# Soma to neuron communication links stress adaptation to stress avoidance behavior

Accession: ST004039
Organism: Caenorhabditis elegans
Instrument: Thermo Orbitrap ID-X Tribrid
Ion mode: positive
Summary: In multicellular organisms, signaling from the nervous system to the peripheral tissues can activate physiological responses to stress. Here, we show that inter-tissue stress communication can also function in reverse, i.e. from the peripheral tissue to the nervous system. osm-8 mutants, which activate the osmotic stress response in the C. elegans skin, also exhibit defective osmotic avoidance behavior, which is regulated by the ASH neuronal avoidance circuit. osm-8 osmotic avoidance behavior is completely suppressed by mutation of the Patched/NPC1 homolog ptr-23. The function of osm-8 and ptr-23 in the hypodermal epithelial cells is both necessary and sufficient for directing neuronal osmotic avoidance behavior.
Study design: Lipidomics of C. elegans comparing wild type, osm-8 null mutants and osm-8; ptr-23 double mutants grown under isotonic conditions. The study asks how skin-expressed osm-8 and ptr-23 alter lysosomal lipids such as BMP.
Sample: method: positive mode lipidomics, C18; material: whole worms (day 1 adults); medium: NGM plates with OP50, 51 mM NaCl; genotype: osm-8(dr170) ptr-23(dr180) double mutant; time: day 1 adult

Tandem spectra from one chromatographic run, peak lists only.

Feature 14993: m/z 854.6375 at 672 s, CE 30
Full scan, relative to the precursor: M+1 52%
184.0731 [100], 796.5891 [8]

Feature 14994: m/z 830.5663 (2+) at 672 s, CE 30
178.7551 [6], 184.0735 [26], 197.0634 [5], 201.2542 [5], 283.0623 [6], 339.2884 [7], 625.5214 [12], 635.4995 [11], 647.5013 [100], 659.5057 [8], 771.4929 [44], 830.5683 [32], 1313.9122 [7]

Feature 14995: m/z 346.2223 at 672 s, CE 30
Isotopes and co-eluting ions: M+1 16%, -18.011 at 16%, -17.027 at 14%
61.6082 [90], 62.8954 [100], 74.5043 [95], 326.7024 [100]

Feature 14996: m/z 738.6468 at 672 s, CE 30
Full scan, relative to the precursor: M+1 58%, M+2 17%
184.0731 [100]

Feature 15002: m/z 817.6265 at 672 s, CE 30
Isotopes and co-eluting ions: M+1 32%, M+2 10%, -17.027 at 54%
86.0962 [23], 135.1161 [3], 146.9816 [75], 184.0733 [63], 185.0770 [7], 201.7587 [3], 613.5172 [25], 635.5012 [100], 759.4906 [37]

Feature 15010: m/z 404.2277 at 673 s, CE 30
51.8792 [67], 53.5386 [62], 59.0602 [67], 88.1117 [100], 103.7220 [59], 213.8710 [56]

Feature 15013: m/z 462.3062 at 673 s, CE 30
99.1032 [87], 102.1273 [96], 227.2697 [90], 230.8553 [100], 254.3216 [92]

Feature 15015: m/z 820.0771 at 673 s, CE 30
86.0963 [4], 184.0733 [100]

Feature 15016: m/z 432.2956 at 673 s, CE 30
59.0077 [34], 88.1117 [100], 88.8910 [38], 257.1645 [41], 291.9911 [39]

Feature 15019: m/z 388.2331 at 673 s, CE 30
88.1119 [100], 139.8645 [31], 144.3590 [39], 155.2602 [28], 205.5156 [41], 235.2917 [32], 280.4567 [34]

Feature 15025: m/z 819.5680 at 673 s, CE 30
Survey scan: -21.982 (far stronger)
86.0962 [8], 146.9816 [18], 184.0732 [100], 614.5229 [4], 635.5004 [5], 636.5038 [15], 760.4958 [7], 819.5710 [4]

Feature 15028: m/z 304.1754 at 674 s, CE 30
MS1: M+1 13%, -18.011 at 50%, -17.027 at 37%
86.9259 [99], 86.9340 [78], 113.1409 [98], 212.9676 [84], 274.7111 [89], 283.9814 [100]

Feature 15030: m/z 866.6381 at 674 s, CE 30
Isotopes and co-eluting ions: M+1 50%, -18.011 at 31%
98.7183 [18], 121.7192 [15], 184.0729 [100], 241.1791 [17], 486.6751 [19]

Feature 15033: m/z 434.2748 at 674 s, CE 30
56.5301 [87], 71.3439 [89], 88.1125 [82], 352.0366 [100]

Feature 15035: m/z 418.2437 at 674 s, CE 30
73.2612 [73], 78.8851 [82], 88.1122 [96], 104.2456 [88], 123.0815 [100]

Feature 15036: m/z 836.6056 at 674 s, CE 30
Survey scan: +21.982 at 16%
123.1169 [23], 156.1666 [8], 184.0735 [57], 186.0782 [10], 216.1231 [37], 340.3212 [100], 623.4993 [22]

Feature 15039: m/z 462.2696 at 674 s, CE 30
88.1120 [100], 107.8617 [83], 123.1589 [95], 201.9493 [97]

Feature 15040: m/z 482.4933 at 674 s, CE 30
89.0596 [38], 132.0830 [16], 133.0861 [51], 143.0313 [16], 283.1755 [25], 482.4925 [100]

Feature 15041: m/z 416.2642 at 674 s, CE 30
88.1118 [100], 123.0798 [53], 201.2852 [53], 231.8764 [64], 246.6467 [51], 299.4847 [55]

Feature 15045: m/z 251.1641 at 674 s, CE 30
96.6870 [88], 159.1924 [76], 214.8757 [100]

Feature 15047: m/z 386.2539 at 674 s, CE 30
54.0572 [65], 88.1123 [100], 120.0984 [70], 120.1280 [64], 223.7942 [67]

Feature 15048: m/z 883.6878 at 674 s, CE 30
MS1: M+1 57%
126.8908 [46], 137.9761 [46], 184.0736 [100], 239.9061 [46], 289.0913 [46], 504.3230 [48]

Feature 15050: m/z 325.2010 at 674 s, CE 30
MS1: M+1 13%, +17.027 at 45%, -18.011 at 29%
121.1011 [85], 235.8329 [93], 299.1348 [82], 316.9521 [100]

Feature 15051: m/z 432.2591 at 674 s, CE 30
88.1123 [98], 150.0312 [83], 242.2721 [100], 358.9616 [92]

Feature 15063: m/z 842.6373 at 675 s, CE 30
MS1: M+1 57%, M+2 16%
146.9813 [21], 184.0730 [100], 637.5139 [5], 659.5006 [42], 660.5082 [6], 783.4945 [16], 784.5854 [5]

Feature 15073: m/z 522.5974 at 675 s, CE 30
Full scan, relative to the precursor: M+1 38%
74.7989 [6], 116.6223 [5], 132.3299 [6], 233.5487 [6], 349.7327 [6], 353.0978 [6], 522.5968 [100]

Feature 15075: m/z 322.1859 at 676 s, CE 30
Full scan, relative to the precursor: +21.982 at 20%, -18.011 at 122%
53.0242 [73], 111.0798 [100], 125.0856 [80]

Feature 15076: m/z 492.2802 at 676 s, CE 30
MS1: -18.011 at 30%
60.4670 [86], 147.2319 [88], 225.0932 [98], 339.8955 [100]

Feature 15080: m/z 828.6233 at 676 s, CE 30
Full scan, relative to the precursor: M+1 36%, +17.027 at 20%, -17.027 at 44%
127.8895 [11], 184.0731 [100], 435.7220 [12]

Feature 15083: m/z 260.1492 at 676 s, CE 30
51.6320 [100], 239.4612 [88]

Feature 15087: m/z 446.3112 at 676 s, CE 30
88.1119 [100], 109.1482 [71], 110.8586 [68], 250.2423 [65]

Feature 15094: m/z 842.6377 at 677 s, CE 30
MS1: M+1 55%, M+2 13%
146.9818 [9], 184.0732 [100], 185.0761 [11], 659.5025 [4], 660.5052 [14], 784.4959 [5], 785.5877 [6]

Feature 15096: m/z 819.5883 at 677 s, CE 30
86.0963 [7], 146.9816 [16], 184.0732 [100], 603.5359 [5], 614.5215 [4], 635.4980 [5], 636.5041 [14], 760.4955 [7]

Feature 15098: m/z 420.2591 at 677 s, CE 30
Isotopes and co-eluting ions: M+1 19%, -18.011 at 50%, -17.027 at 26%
66.8129 [74], 90.5075 [75], 94.0306 [100], 152.5663 [93], 153.8046 [81], 224.7988 [81]

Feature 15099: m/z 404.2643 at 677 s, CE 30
88.8657 [92], 128.9467 [83], 182.8107 [87], 221.9398 [100], 259.1695 [93], 344.7568 [90]

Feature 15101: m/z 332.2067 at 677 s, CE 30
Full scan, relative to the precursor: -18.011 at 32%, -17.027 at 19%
73.1684 [100], 101.0595 [92], 158.6446 [95], 191.4621 [97]

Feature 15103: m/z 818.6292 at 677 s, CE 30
86.0962 [26], 109.1012 [3], 146.9816 [97], 184.0729 [22], 491.2534 [5], 603.5378 [4], 613.5190 [23], 614.5167 [4], 635.5007 [100], 636.5042 [12], 759.4954 [41], 760.5007 [6]

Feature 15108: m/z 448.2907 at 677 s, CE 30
59.9553 [62], 88.1119 [100], 99.0442 [75], 127.9784 [59], 133.1162 [65], 362.7531 [61]

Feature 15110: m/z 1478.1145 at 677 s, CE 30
184.0732 [100], 720.5598 [8], 758.5754 [5]

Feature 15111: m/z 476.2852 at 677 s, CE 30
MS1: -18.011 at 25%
52.0117 [91], 65.9501 [88], 136.1190 [100], 236.2733 [93], 311.9289 [88], 455.6997 [99]
